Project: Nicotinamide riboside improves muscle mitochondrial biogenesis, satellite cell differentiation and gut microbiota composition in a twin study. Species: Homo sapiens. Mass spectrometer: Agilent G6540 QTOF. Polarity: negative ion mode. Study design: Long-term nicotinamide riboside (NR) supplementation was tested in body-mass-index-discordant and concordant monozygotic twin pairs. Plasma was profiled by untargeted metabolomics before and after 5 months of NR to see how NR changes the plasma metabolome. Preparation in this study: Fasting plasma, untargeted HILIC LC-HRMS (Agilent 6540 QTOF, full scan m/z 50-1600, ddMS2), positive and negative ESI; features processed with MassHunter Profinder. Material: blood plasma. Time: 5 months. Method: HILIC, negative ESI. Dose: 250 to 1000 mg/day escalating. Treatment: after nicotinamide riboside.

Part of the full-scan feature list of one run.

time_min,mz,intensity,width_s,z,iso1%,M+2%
6.20,299.919,8.9e2,21,-,-,-
6.21,186.103,1.1e3,7,-,-,-
6.21,414.998,1.0e3,32,-,-,-
6.22,298.989,1.1e3,5,-,-,-
6.22,486.997,1.0e3,26,-,-,-
6.22,552.996,9.7e2,35,-,-,-
6.22,242.989,9.2e2,4,-,-,-
6.23,503.002,9.7e2,13,-,-,-
6.23,637.004,9.5e2,20,-,-,-
6.23,250.995,9.0e2,7,-,-,-
6.24,336.991,9.3e2,4,-,-,-
6.25,564.996,1.1e3,20,-,-,-
6.25,661.008,1.1e3,10,-,-,-
6.25,438.995,1.0e3,35,-,-,-
6.25,452.997,1.0e3,17,-,-,-
6.25,468.992,1.0e3,17,-,-,-
6.25,458.991,9.7e2,20,-,-,-
6.25,619.005,9.2e2,16,-,-,-
6.25,516.999,9.0e2,37,-,-,-
6.25,526.996,9.0e2,50,-,-,-
6.26,381.101,1.3e3,3,-,-,-
6.26,422.997,1.1e3,18,-,-,-
6.26,331.998,1.1e3,4,-,-,-
6.26,594.998,9.8e2,25,-,-,-
6.26,285.990,9.5e2,3,-,-,-
6.26,298.995,9.0e2,29,-,-,-
6.26,455.002,8.9e2,14,-,-,-
6.26,633.001,8.9e2,7,-,-,-
6.27,344.985,1.3e3,7,-,-,-
6.27,315.041,1.3e3,4,-,-,-
6.27,306.998,1.2e3,9,-,-,-
6.27,226.994,1.2e3,17,-,-,-
6.27,302.991,1.2e3,20,-,-,-
6.27,488.995,1.2e3,66,-,-,-
6.27,281.036,1.1e3,5,-,-,-
6.27,374.994,1.1e3,5,-,-,-
6.27,356.995,1.1e3,14,-,-,-
6.27,508.997,1.1e3,4,-,-,-
6.27,580.999,1.1e3,20,-,-,-
6.27,203.020,1.1e3,4,-,-,-
6.27,412.997,1.0e3,3,-,-,-
6.27,514.994,9.8e2,35,-,-,-
6.27,398.999,9.8e2,13,-,-,-
6.27,252.995,9.6e2,12,-,-,-
6.27,532.996,9.4e2,17,-,-,-
6.27,286.991,9.3e2,6,-,-,-
6.27,570.998,9.2e2,7,-,-,-
6.27,384.995,8.8e2,15,-,-,-
6.28,308.998,1.3e3,32,-,-,-
6.28,340.996,1.2e3,24,-,-,-
6.28,432.999,1.1e3,45,-,-,-
6.28,500.995,9.7e2,24,-,-,-
6.28,626.999,9.2e2,18,-,-,-
6.28,523.004,8.8e2,2,-,-,-
6.29,300.993,1.2e3,40,-,-,-
6.29,531.003,9.5e2,15,-,-,-
6.29,592.997,9.3e2,17,-,-,-
6.29,280.988,9.0e2,21,-,-,-
6.29,376.995,8.9e2,9,-,-,-
6.30,465.002,1.0e3,4,-,-,-
6.30,444.993,9.9e2,7,-,-,-
6.30,292.988,9.4e2,9,-,-,-
6.30,242.989,9.4e2,4,-,-,-
6.32,470.995,1.2e3,31,-,-,-
6.32,386.992,1.1e3,42,-,-,-
6.32,504.997,1.1e3,21,-,-,-
6.32,767.005,9.4e2,23,-,-,-
6.32,232.934,8.9e2,21,-,-,-
6.32,402.991,8.8e2,6,-,-,-
6.33,400.993,1.2e3,21,-,-,-
6.33,498.996,9.0e2,9,-,-,-
6.35,525.001,1.0e3,5,-,-,-
6.36,616.998,9.7e2,48,-,-,-
6.36,390.994,9.0e2,6,-,-,-
6.36,676.999,8.9e2,28,-,-,-
6.36,290.991,8.8e2,6,-,-,-
6.37,378.994,9.9e2,19,-,-,-
6.37,604.995,9.7e2,21,-,-,-
6.37,537.004,9.1e2,9,-,-,-
6.37,714.992,8.9e2,6,-,-,-
6.39,256.988,1.0e3,17,-,-,-
6.39,274.995,1.0e3,4,-,-,-
6.40,1033.994,1.3e3,26,-,-,-
6.40,291.083,1.1e3,7,-,-,-
6.40,577.001,9.1e2,9,-,-,-
6.41,1382.026,1.1e3,6,1,132,74
6.41,220.988,1.1e3,21,-,-,-
6.41,1405.011,1.0e3,8,-,-,-
6.41,522.994,9.5e2,12,-,-,-
6.41,546.999,8.8e2,17,-,-,-
6.42,1057.004,9.9e2,11,-,-,-
6.42,320.997,8.8e2,12,-,-,-
6.43,368.989,1.2e3,21,-,-,-
6.43,1057.999,1.1e3,11,-,-,-
6.43,648.998,1.1e3,18,-,-,-
6.43,734.986,8.9e2,7,-,-,-
6.44,687.004,9.1e2,16,-,-,-
6.45,499.002,1.2e3,13,-,-,-
6.45,334.994,1.0e3,33,-,-,-
6.45,448.997,9.6e2,57,-,-,-
6.45,384.995,9.3e2,13,-,-,-
6.46,374.993,1.2e3,10,-,-,-
6.46,710.998,1.2e3,29,-,-,-
6.47,434.995,1.0e3,42,-,-,-
6.47,426.990,9.5e2,6,-,-,-
6.47,346.993,8.9e2,12,-,-,-
6.48,356.995,1.2e3,15,-,-,-
6.48,388.998,1.1e3,13,-,-,-
6.48,480.996,8.8e2,39,-,-,-
6.49,711.988,1.2e3,16,-,-,-
6.49,464.994,1.0e3,13,-,-,-
6.49,416.997,9.3e2,21,-,-,-
6.49,294.990,8.9e2,3,-,-,-
6.50,350.993,1.2e3,42,-,-,-
6.50,314.991,1.0e3,28,-,-,-
6.50,466.996,9.1e2,10,-,-,-
6.51,146.046,1.4e3,2,-,-,-
6.51,540.996,1.0e3,17,-,-,-
6.51,424.992,9.5e2,10,-,-,-
6.51,694.998,9.4e2,18,-,-,-
6.51,648.995,8.8e2,18,-,-,-
6.52,734.985,1.2e3,7,-,-,-
6.52,468.993,9.9e2,22,-,-,-
6.53,342.998,1.1e3,14,-,-,-
6.53,622.999,8.8e2,13,-,-,-
6.54,447.000,9.6e2,6,-,-,-
6.54,484.996,9.4e2,13,-,-,-
6.54,392.997,9.0e2,6,-,-,-
6.54,572.999,8.9e2,17,-,-,-
6.55,322.996,1.1e3,6,-,-,-
6.55,330.999,9.8e2,9,-,-,-
6.56,402.996,1.0e3,18,-,-,-
6.56,586.999,1.0e3,32,-,-,-
6.56,292.988,8.9e2,6,-,-,-
6.56,478.991,8.8e2,14,-,-,-
6.57,302.992,1.3e3,10,-,-,-
6.58,430.999,1.3e3,6,-,-,-
6.58,386.990,1.0e3,4,-,-,-
6.58,523.000,9.3e2,6,-,-,-
6.58,634.996,9.2e2,22,-,-,-
6.59,454.995,1.1e3,32,-,-,-
6.60,450.992,1.2e3,28,-,-,-
6.60,415.001,9.5e2,12,-,-,-
6.61,300.993,1.3e3,27,-,-,-
6.61,324.992,1.2e3,4,-,-,-
6.61,316.991,1.1e3,7,-,-,-
6.61,518.989,8.9e2,7,-,-,-
6.62,434.990,9.6e2,15,-,-,-
6.62,526.995,9.6e2,23,-,-,-
6.63,294.986,1.1e3,17,-,-,-
6.63,118.993,1.0e3,5,-,-,-
6.63,506.997,9.4e2,12,-,-,-
6.64,713.001,1.1e3,2,-,-,-
6.64,462.997,1.0e3,8,-,-,-
6.64,360.993,9.5e2,39,-,-,-
6.65,422.994,1.1e3,9,-,-,-
6.65,518.996,1.0e3,33,-,-,-
6.65,314.995,1.0e3,4,-,-,-
6.65,282.995,9.8e2,7,-,-,-
6.65,645.000,9.7e2,8,-,-,-
6.65,490.993,9.5e2,20,-,-,-
6.65,508.997,9.5e2,20,-,-,-
6.65,290.990,9.4e2,5,-,-,-
6.66,338.995,9.7e2,12,-,-,-
6.66,544.997,9.7e2,17,-,-,-
6.67,400.994,1.1e3,34,-,-,-
6.67,473.000,9.7e2,26,-,-,-
6.68,560.997,9.5e2,10,-,-,-
6.68,370.992,9.4e2,7,-,-,-
6.68,510.997,9.2e2,30,-,-,-
6.69,342.996,1.1e3,4,-,-,-
6.69,593.022,1.0e3,5,-,-,-
6.69,346.992,9.4e2,11,-,-,-
6.69,426.976,9.1e2,5,-,-,-
6.70,712.993,1.2e3,7,-,-,-
6.70,547.001,1.1e3,9,-,-,-
6.71,298.995,1.1e3,2,-,-,-
6.71,384.996,9.5e2,7,-,-,-
6.72,354.995,9.0e2,13,-,-,-
6.73,374.991,1.4e3,57,-,-,-
6.73,366.992,1.3e3,12,-,-,-
6.74,456.994,1.0e3,22,-,-,-
6.74,372.997,9.7e2,14,-,-,-
6.74,105.019,9.6e2,4,-,-,-
6.74,378.995,9.5e2,28,-,-,-
6.74,757.005,9.3e2,21,-,-,-
6.75,302.991,9.8e2,24,-,-,-
6.75,536.999,9.8e2,40,-,-,-
6.75,188.982,9.4e2,16,-,-,-
6.75,662.996,9.0e2,13,-,-,-
6.76,390.998,1.2e3,21,-,-,-
6.76,382.997,1.0e3,10,-,-,-
6.76,466.995,9.1e2,12,-,-,-
6.77,520.997,1.1e3,21,-,-,-
6.77,424.986,9.5e2,11,-,-,-
6.77,446.994,9.3e2,11,-,-,-
6.77,452.997,9.0e2,30,-,-,-
6.77,274.992,8.9e2,16,-,-,-
6.78,228.996,1.3e3,3,-,-,-
6.78,384.990,9.6e2,4,-,-,-
6.78,414.994,9.0e2,15,-,-,-
6.78,508.993,8.9e2,10,-,-,-
6.79,268.986,1.2e3,47,-,-,-
6.79,398.993,1.0e3,4,-,-,-
6.80,629.000,9.4e2,23,-,-,-
6.81,490.989,1.0e3,18,-,-,-
6.81,368.990,1.0e3,20,-,-,-
6.81,516.992,8.9e2,19,-,-,-
6.81,544.997,8.8e2,17,-,-,-
6.82,342.986,1.1e3,10,-,-,-
6.82,566.996,9.7e2,58,-,-,-
6.82,568.997,9.2e2,34,-,-,-
6.83,436.991,1.0e3,7,-,-,-
6.83,472.993,9.6e2,12,-,-,-
6.83,228.992,9.2e2,20,-,-,-
6.83,619.000,9.2e2,50,-,-,-
6.84,726.998,9.0e2,20,-,-,-
6.86,418.992,1.1e3,30,-,-,-
6.86,406.995,9.6e2,46,-,-,-
6.86,422.991,9.6e2,6,-,-,-
6.86,709.001,9.1e2,18,-,-,-
6.88,522.996,1.0e3,20,-,-,-
6.88,550.994,8.9e2,10,-,-,-
6.89,358.995,1.2e3,38,-,-,-
6.89,314.993,1.1e3,6,-,-,-
6.89,500.995,9.0e2,20,-,-,-
6.91,468.994,9.7e2,25,-,-,-
6.91,584.998,9.1e2,39,-,-,-
6.92,376.990,1.2e3,51,-,-,-
6.92,488.993,1.1e3,34,-,-,-
6.92,386.991,8.8e2,40,-,-,-
6.93,540.994,9.5e2,10,-,-,-
6.93,462.995,9.4e2,27,-,-,-
6.93,259.000,9.0e2,40,-,-,-
6.94,331.113,1.3e3,4,-,-,-
6.94,555.000,1.1e3,11,-,-,-
6.94,256.987,9.9e2,21,-,-,-
6.94,368.994,9.8e2,36,-,-,-
6.94,434.996,9.4e2,27,-,-,-
6.94,637.002,9.1e2,27,-,-,-
6.95,268.054,9.7e2,4,-,-,-
6.95,274.995,8.8e2,15,-,-,-
6.96,356.996,1.1e3,23,-,-,-
6.96,597.000,1.0e3,14,-,-,-
6.96,333.000,9.2e2,9,-,-,-
6.96,487.000,9.0e2,19,-,-,-
6.97,318.988,1.3e3,53,-,-,-
6.98,581.001,1.0e3,23,-,-,-
6.98,688.996,9.7e2,15,-,-,-
6.98,565.000,9.6e2,42,-,-,-
6.98,534.993,8.8e2,6,-,-,-
6.99,244.987,1.3e3,19,-,-,-
6.99,498.998,9.4e2,23,-,-,-
7.00,481.002,9.4e2,27,-,-,-
7.00,366.997,9.4e2,7,-,-,-
7.00,644.998,9.2e2,10,-,-,-
7.00,420.997,9.0e2,30,-,-,-
7.01,598.997,8.8e2,15,-,-,-
7.02,490.996,9.9e2,7,-,-,-
7.03,391.001,1.1e3,16,-,-,-
7.03,473.000,9.4e2,10,-,-,-
7.03,318.985,9.1e2,6,-,-,-
7.04,506.993,8.8e2,10,-,-,-
7.05,502.997,9.2e2,28,-,-,-
7.06,336.991,1.2e3,5,-,-,-
7.06,482.994,9.5e2,10,-,-,-
7.07,416.998,9.7e2,12,-,-,-
7.07,418.988,9.5e2,7,-,-,-
7.07,314.994,9.2e2,6,-,-,-
7.08,370.995,8.8e2,6,-,-,-
7.09,390.994,1.0e3,11,-,-,-
7.09,430.996,9.6e2,40,-,-,-
7.10,306.999,9.9e2,6,-,-,-
7.11,474.996,1.0e3,6,-,-,-
7.11,494.995,9.3e2,18,-,-,-
7.12,400.992,1.0e3,11,-,-,-
7.12,362.989,9.8e2,7,-,-,-
7.13,364.991,9.9e2,4,-,-,-
7.14,533.003,9.4e2,13,-,-,-
7.14,302.992,9.1e2,7,-,-,-
7.14,388.997,9.1e2,4,-,-,-
7.16,500.994,1.0e3,28,-,-,-
7.16,524.990,1.0e3,6,-,-,-
7.16,404.998,1.0e3,13,-,-,-
7.16,424.996,9.6e2,12,-,-,-
7.16,450.997,9.2e2,12,-,-,-
7.17,464.999,9.9e2,27,-,-,-
7.17,716.991,9.6e2,9,-,-,-
7.18,562.996,8.8e2,15,-,-,-
7.19,548.997,9.7e2,12,-,-,-
7.20,344.988,1.1e3,20,-,-,-
7.21,338.995,1.1e3,22,-,-,-
7.21,350.992,9.9e2,26,-,-,-
7.21,614.999,9.5e2,56,-,-,-
7.21,518.992,8.8e2,8,-,-,-
7.21,508.991,8.8e2,23,-,-,-
7.23,472.994,1.0e3,7,-,-,-
7.23,432.996,9.9e2,34,-,-,-
7.23,256.989,9.3e2,7,-,-,-
7.25,453.000,1.1e3,7,-,-,-
7.25,602.995,1.1e3,14,-,-,-
7.25,318.983,1.0e3,5,-,-,-
7.25,497.001,9.5e2,43,-,-,-
7.25,510.999,9.5e2,41,-,-,-
7.26,314.994,1.1e3,13,-,-,-
7.26,604.999,1.0e3,46,-,-,-
7.26,320.997,1.0e3,9,-,-,-
7.26,422.998,9.9e2,28,-,-,-
7.26,729.002,9.4e2,26,-,-,-
7.26,526.997,9.1e2,13,-,-,-
7.26,558.994,8.9e2,8,-,-,-
7.26,388.994,8.9e2,7,-,-,-
7.27,324.993,1.2e3,72,-,-,-
7.27,458.992,1.1e3,72,-,-,-
7.27,322.993,1.0e3,10,-,-,-
7.27,334.997,9.8e2,17,-,-,-
7.27,384.989,9.0e2,6,-,-,-
7.28,390.993,9.8e2,4,-,-,-
7.28,640.996,9.4e2,35,-,-,-
7.28,596.999,9.3e2,28,-,-,-
7.29,308.998,1.2e3,19,-,-,-
7.29,410.994,9.6e2,22,-,-,-
7.30,440.995,1.2e3,38,-,-,-
7.31,294.987,1.3e3,53,-,-,-
7.31,599.002,1.2e3,19,-,-,-
7.32,480.991,1.1e3,7,-,-,-
7.32,468.997,9.6e2,4,-,-,-
7.32,354.988,8.8e2,7,-,-,-
7.33,436.998,1.1e3,19,-,-,-
7.33,356.991,1.1e3,6,-,-,-
7.33,362.997,8.8e2,9,-,-,-
7.34,482.995,1.1e3,20,-,-,-
7.34,318.984,9.4e2,4,-,-,-
7.35,402.998,1.0e3,9,-,-,-
7.35,513.003,9.4e2,4,-,-,-
7.36,396.994,1.2e3,22,-,-,-
7.36,408.993,1.1e3,48,-,-,-
7.36,404.998,9.3e2,20,-,-,-
7.37,582.996,9.9e2,23,-,-,-
7.37,564.995,9.5e2,20,-,-,-
7.37,601.001,9.3e2,24,-,-,-
7.37,388.998,8.9e2,4,-,-,-
7.37,534.998,8.9e2,17,-,-,-
7.38,268.986,1.2e3,33,-,-,-
7.38,547.005,9.1e2,6,-,-,-
7.38,436.989,9.0e2,8,-,-,-
7.38,400.989,8.8e2,4,-,-,-
7.39,318.990,1.1e3,10,-,-,-
7.39,572.999,1.0e3,15,-,-,-
7.39,384.995,9.9e2,15,-,-,-
7.39,372.996,9.4e2,10,-,-,-
7.41,474.992,1.1e3,18,-,-,-
7.41,336.994,9.7e2,9,-,-,-
7.41,226.993,9.6e2,4,-,-,-
7.41,452.993,9.2e2,7,-,-,-
7.42,504.996,1.0e3,10,-,-,-
7.43,522.995,1.1e3,37,-,-,-
7.43,702.999,1.1e3,24,-,-,-
7.43,403.001,9.0e2,6,-,-,-
7.43,516.994,8.9e2,15,-,-,-
7.44,256.985,1.0e3,12,-,-,-
7.44,390.999,1.0e3,13,-,-,-
7.44,579.000,9.1e2,10,-,-,-
7.45,376.989,1.1e3,29,-,-,-
7.45,514.999,8.8e2,20,-,-,-
7.46,571.000,1.0e3,14,-,-,-
7.47,262.994,1.2e3,4,-,-,-
7.47,296.997,1.0e3,31,-,-,-
7.47,466.996,9.3e2,20,-,-,-
7.48,524.999,1.1e3,24,-,-,-
7.49,555.004,9.8e2,11,-,-,-
7.49,428.991,9.7e2,7,-,-,-
7.49,444.994,9.2e2,12,-,-,-
7.49,424.990,8.9e2,17,-,-,-
7.50,506.991,1.1e3,19,-,-,-
7.50,672.997,9.8e2,29,-,-,-
7.50,418.995,9.7e2,23,-,-,-
7.50,334.992,9.1e2,6,-,-,-
7.50,548.994,9.0e2,6,-,-,-
7.52,468.993,1.2e3,13,-,-,-
7.52,701.007,1.1e3,8,-,-,-
7.52,450.991,1.0e3,7,-,-,-
7.52,540.995,1.0e3,31,-,-,-
7.52,551.004,9.6e2,4,-,-,-
7.52,434.995,8.9e2,12,-,-,-
7.53,354.995,1.0e3,9,-,-,-
7.53,441.002,9.8e2,7,-,-,-
7.55,374.991,1.1e3,6,-,-,-
7.56,246.960,1.3e3,4,-,-,-
7.56,438.995,9.4e2,21,-,-,-
7.61,350.993,1.3e3,11,-,-,-
7.62,605.005,8.9e2,11,-,-,-
7.62,358.992,8.9e2,6,-,-,-
7.63,318.987,1.2e3,16,-,-,-
7.64,374.986,1.0e3,4,-,-,-
7.64,504.997,9.7e2,10,-,-,-
7.64,661.003,9.5e2,24,-,-,-
7.64,452.994,9.0e2,21,-,-,-
7.65,414.995,9.1e2,9,-,-,-
7.66,368.991,1.2e3,19,-,-,-
